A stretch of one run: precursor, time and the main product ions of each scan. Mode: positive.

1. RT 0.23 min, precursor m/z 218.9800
- 218.984 | 100.0%
- 190.989 | 18.1%
- 200.973 | 12.6%
- 84.960 | 3.6%
- 162.994 | 3.1%
- 134.999 | 2.8%
- 172.978 | 2.1%
- 147.014 | 1.8%
- 191.990 | 1.7%
- 84.081 | 1.3%
- 129.003 | 1.2%
- 153.009 | 1.1%
- 182.961 | 1.1%
- 201.974 | 0.9%
- 159.014 | 0.6%

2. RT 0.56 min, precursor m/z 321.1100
- 321.106 | 100.0%
- 261.085 | 81.1%
- 70.065 | 12.6%
- 84.081 | 7.4%
- 274.343 | 5.8%

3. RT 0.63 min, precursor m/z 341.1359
- 341.135 | 100.0%
- 84.081 | 12.8%
- 110.071 | 9.3%
- 85.085 | 4.6%

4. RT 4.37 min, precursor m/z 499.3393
- 499.345 | 100.0%
- 126.022 | 11.4%
- 102.935 | 7.2%
- 72.089 | 7.2%
- 79.104 | 6.8%

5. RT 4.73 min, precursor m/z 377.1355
- 377.135 | 100.0%
- 173.133 | 6.9%

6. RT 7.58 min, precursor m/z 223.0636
- 223.064 | 100.0%
- 176.122 | 17.8%
- 116.116 | 17.6%
- 175.148 | 17.5%
- 67.900 | 14.4%

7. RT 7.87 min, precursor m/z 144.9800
- 121.966 | 100.0%
- 62.929 | 20.0%
- 103.956 | 13.7%
- 144.982 | 3.7%

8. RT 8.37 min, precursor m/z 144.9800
- 121.966 | 100.0%
- 62.929 | 17.6%
- 103.956 | 14.6%
- 144.982 | 3.7%

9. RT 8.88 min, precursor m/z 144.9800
- 121.966 | 100.0%
- 62.929 | 19.3%
- 103.956 | 13.1%
- 144.982 | 3.9%

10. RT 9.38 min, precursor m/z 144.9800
- 121.966 | 100.0%
- 62.929 | 17.6%
- 103.955 | 13.1%
- 144.982 | 3.1%

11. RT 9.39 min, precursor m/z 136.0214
- 136.022 | 100.0%
- 86.006 | 2.4%

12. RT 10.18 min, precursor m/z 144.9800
- 121.966 | 100.0%
- 62.929 | 21.7%
- 103.956 | 15.1%
- 120.965 | 4.8%

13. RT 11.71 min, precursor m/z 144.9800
- 121.966 | 100.0%
- 62.929 | 18.0%
- 103.956 | 11.6%
- 144.982 | 3.5%

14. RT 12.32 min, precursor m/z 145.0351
- 122.019 | 100.0%
- 121.966 | 18.4%
- 84.960 | 10.3%
- 97.008 | 8.1%
- 62.929 | 5.1%
- 103.956 | 4.7%
- 140.029 | 3.5%

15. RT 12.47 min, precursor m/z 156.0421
- 156.042 | 100.0%
- 72.937 | 46.1%
- 113.964 | 32.2%
- 115.964 | 21.7%
- 90.948 | 20.9%
- 131.974 | 13.9%
- 142.967 | 12.3%
- 74.097 | 10.3%
- 96.938 | 8.3%
- 132.958 | 6.3%
- 79.062 | 5.5%
- 130.062 | 5.5%
- 114.949 | 5.5%
- 130.131 | 5.4%
- 100.052 | 5.2%

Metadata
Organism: Mus musculus
MS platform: Q Exactive
Sample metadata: strain: C57BL/6N; time: day 48; latitude and longitude as deposited: 40.10 N, 107.25 W; setting: chronic disruption of rhythms; social defeat: SHC; method: C18 reverse phase, positive mode, Q Exactive; treatment: vehicle (borate-buffered saline); material: feces
Dataset: ONR Primary - Stool
Tags: GNPS, stool, sleep, metabolomics
Repository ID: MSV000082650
